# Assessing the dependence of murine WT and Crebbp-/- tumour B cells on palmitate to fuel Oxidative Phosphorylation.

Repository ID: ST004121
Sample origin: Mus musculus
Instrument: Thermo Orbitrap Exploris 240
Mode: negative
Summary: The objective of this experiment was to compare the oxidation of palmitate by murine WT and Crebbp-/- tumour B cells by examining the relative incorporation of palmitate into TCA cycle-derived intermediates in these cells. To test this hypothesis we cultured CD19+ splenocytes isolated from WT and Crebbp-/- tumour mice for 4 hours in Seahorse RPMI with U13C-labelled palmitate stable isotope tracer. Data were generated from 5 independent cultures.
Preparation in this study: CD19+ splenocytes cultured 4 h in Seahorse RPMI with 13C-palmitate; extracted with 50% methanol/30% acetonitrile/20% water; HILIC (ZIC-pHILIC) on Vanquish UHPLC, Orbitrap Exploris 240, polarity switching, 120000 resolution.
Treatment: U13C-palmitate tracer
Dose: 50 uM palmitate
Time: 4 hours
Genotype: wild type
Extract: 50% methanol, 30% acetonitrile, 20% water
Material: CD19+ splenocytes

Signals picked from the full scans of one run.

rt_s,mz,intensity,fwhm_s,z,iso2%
924,375.869,6.0e5,6,-,-
924,840.699,4.2e5,6,-,-
924,734.735,3.5e5,5,-,-
924,567.801,2.9e5,5,-,-
924,461.837,1.6e5,6,-,-
924,787.717,1.4e5,5,-,-
924,701.748,1.4e5,5,-,-
924,595.784,1.4e5,4,-,-
924,768.738,9.1e4,5,-,-
924,807.712,9.0e4,5,-,-
924,302.891,8.5e4,6,-,-
924,818.717,7.3e4,4,-,-
924,534.815,7.1e4,4,-,-
924,754.730,6.7e4,4,-,-
924,376.371,5.9e4,6,-,-
924,115.004,5.2e4,24,-,-
924,100.004,5.0e4,13,-,-
924,176.010,3.4e4,60,-,-
925,628.770,5.4e5,6,1,-
925,522.806,5.0e5,6,-,-
925,562.799,3.1e5,7,-,-
925,681.753,2.3e5,5,-,-
925,575.788,1.6e5,6,-,-
925,500.824,1.4e5,7,-,-
925,648.766,1.4e5,5,1,-
925,469.824,1.2e5,6,-,-
925,670.761,9.2e4,5,-,-
925,342.883,8.3e4,7,-,-
925,668.763,7.1e4,5,-,-
925,617.779,6.4e4,4,-,-
925,712.754,6.3e4,4,-,-
925,776.726,5.2e4,4,-,-
925,606.789,4.4e4,5,-,-
925,659.770,4.3e4,4,-,-
925,99.009,3.5e4,6,-,-
926,456.834,6.3e5,7,-,-
926,363.860,3.8e5,5,-,-
926,856.673,2.7e5,5,-,-
926,383.856,2.7e5,6,1,-
926,750.709,2.3e5,5,-,-
926,636.757,2.0e5,4,-,-
926,689.740,1.5e5,5,-,-
926,583.775,1.2e5,4,-,-
926,742.722,1.2e5,4,-,-
926,656.752,1.1e5,4,-,-
926,603.771,9.8e4,4,-,-
926,697.726,8.4e4,5,-,-
926,622.763,6.8e4,4,-,-
926,678.748,6.5e4,4,-,-
926,364.858,6.0e4,4,-,-
926,288.896,5.7e4,10,-,-
927,73.030,4.3e5,109,-,-
927,424.829,3.9e5,5,1,-
927,644.744,3.6e5,5,-,-
927,538.780,3.4e5,7,-,-
927,766.683,1.9e5,5,-,-
927,578.773,1.9e5,6,-,-
927,872.647,1.6e5,4,-,-
927,391.843,1.4e5,5,-,-
927,591.762,1.2e5,4,-,-
927,652.731,1.2e5,4,-,-
927,477.811,1.1e5,5,-,-
927,284.898,9.8e4,9,-,-
927,180.932,8.8e4,17,-,-
927,633.753,7.4e4,4,-,-
927,625.766,6.9e4,4,-,-
927,474.807,6.1e4,7,-,-
927,540.778,5.4e4,5,-,-
927,684.737,4.9e4,5,-,-
927,700.711,4.5e4,4,-,-
927,580.768,4.1e4,4,-,-
927,672.726,4.1e4,4,-,-
927,286.010,3.5e4,42,-,-
928,472.808,3.7e5,7,-,-
928,554.754,2.7e5,7,-,-
928,660.718,2.4e5,5,-,-
928,371.847,2.4e5,5,1,-
928,594.747,1.6e5,6,-,-
928,782.657,1.3e5,6,-,-
928,485.798,1.3e5,4,-,-
928,516.798,1.3e5,6,-,-
928,888.621,1.1e5,5,-,-
928,493.785,9.4e4,4,-,-
928,638.737,6.9e4,6,-,-
928,410.834,6.7e4,7,-,-
928,713.701,5.8e4,4,-,-
928,556.752,5.6e4,5,-,-
928,721.687,4.7e4,4,-,-
928,222.924,4.4e4,11,-,-
928,710.700,4.4e4,13,-,-
929,366.844,7.2e5,8,-,-
929,488.782,2.7e5,7,-,-
929,440.803,2.3e5,5,1,-
929,532.772,1.6e5,7,-,-
929,676.692,1.6e5,5,-,-
929,379.834,1.4e5,6,1,-
929,654.711,1.0e5,7,-,-
929,368.842,9.8e4,7,-,-
929,387.821,8.4e4,7,-,-
929,607.736,8.0e4,5,-,-
